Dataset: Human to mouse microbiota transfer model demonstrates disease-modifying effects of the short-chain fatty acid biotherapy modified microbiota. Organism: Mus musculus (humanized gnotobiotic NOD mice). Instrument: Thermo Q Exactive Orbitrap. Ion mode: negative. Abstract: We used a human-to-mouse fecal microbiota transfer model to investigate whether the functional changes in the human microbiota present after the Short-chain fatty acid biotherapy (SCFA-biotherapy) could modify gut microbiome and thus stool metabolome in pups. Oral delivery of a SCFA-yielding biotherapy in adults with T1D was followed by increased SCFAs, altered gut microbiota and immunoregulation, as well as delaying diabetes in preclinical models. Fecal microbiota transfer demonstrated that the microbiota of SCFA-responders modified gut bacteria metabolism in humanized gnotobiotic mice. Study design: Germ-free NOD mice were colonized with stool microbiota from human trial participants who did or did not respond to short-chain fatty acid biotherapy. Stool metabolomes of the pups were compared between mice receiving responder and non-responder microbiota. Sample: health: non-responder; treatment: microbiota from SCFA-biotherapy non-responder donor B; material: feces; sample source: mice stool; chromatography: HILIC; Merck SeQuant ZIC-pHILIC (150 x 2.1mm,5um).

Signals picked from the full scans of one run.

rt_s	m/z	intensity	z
506	349.0232	4.1e5	-
506	125.0435	2.6e5	-
507	281.1265	9.1e5	-
507	103.0399	5.4e5	-
507	109.0293	5.0e5	-
507	399.2719	4.9e5	-
507	178.0409	4.8e5	-
507	303.1087	3.9e5	-
507	125.0355	3.6e5	-
507	335.1371	3.5e5	-
507	350.1242	3.2e5	-
507	353.1344	2.9e5	-
508	399.1002	2.5e6	1
508	258.0980	1.5e6	-
508	183.0296	1.4e6	-
508	236.0926	1.2e6	-
508	136.9912	6.5e5	-
508	343.1294	3.6e5	-
508	358.1498	3.4e5	-
508	233.0121	2.7e5	-
509	283.0640	2.9e6	2
509	216.0510	1.5e6	-
509	212.0926	1.0e6	-
509	204.0335	6.9e5	-
509	178.0508	5.1e5	-
509	383.1270	4.4e5	-
509	272.0598	4.0e5	-
509	180.0388	3.4e5	-
509	385.1133	2.2e6	-
509	155.0712	8.4e5	-
509	222.9915	4.5e5	-
510	197.0124	4.6e5	-
510	231.0984	3.8e5	-
510	337.0924	3.4e5	-
510	201.1131	2.6e5	-
511	286.0929	3.1e6	-
511	333.1083	4.3e5	-
511	563.1506	3.8e5	-
512	251.0559	2.5e6	1
512	190.0727	1.2e6	-
